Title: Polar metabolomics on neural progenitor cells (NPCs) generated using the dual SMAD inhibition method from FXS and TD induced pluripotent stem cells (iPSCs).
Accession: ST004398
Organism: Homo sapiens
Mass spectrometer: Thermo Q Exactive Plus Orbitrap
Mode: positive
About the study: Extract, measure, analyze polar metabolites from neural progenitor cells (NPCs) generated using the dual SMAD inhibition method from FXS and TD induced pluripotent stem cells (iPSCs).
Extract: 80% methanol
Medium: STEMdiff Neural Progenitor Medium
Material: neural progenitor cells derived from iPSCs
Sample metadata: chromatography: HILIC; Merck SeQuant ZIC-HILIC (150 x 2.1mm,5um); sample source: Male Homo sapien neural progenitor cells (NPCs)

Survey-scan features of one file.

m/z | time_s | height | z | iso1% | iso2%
105.034 | 757 | 6.3e4 | - | - | -
109.065 | 757 | 5.6e4 | - | - | -
188.092 | 757 | 5.5e4 | - | - | -
167.081 | 757 | 5.3e4 | - | - | -
135.080 | 757 | 5.3e4 | - | - | -
186.222 | 757 | 5.3e4 | - | - | -
198.124 | 757 | 4.3e4 | - | - | -
422.036 | 759 | 6.9e4 | - | - | -
127.123 | 759 | 4.9e4 | - | - | -
117.066 | 760 | 7.8e4 | - | - | -
200.201 | 760 | 6.5e4 | - | - | -
170.092 | 760 | 6.1e4 | - | - | -
241.179 | 760 | 4.7e4 | - | - | -
313.176 | 760 | 4.4e4 | - | - | -
429.036 | 760 | 4.2e4 | - | - | -
366.040 | 762 | 5.5e5 | - | - | -
148.110 | 762 | 1.6e5 | - | - | -
407.054 | 762 | 1.2e5 | - | - | -
464.019 | 762 | 9.8e4 | - | - | -
365.105 | 762 | 6.3e4 | - | - | -
486.000 | 762 | 5.9e4 | - | - | -
142.061 | 762 | 4.8e4 | - | - | -
164.107 | 762 | 4.7e4 | - | - | -
194.154 | 762 | 4.3e4 | - | - | -
278.211 | 762 | 4.3e4 | - | - | -
358.200 | 763 | 2.0e5 | - | - | -
250.051 | 763 | 1.2e5 | - | - | -
388.022 | 763 | 1.2e5 | - | - | -
137.107 | 763 | 4.7e4 | - | - | -
108.081 | 763 | 4.0e4 | - | - | -
417.376 | 763 | 4.0e4 | - | - | -
267.059 | 765 | 1.0e5 | - | - | -
210.109 | 765 | 1.0e5 | - | - | -
251.135 | 765 | 9.1e4 | - | - | -
182.118 | 765 | 5.1e4 | - | - | -
187.097 | 765 | 4.4e4 | - | - | -
365.036 | 765 | 3.8e4 | - | - | -
311.035 | 766 | 7.0e4 | - | - | -
225.196 | 766 | 5.1e4 | - | - | -
226.086 | 766 | 4.9e4 | - | - | -
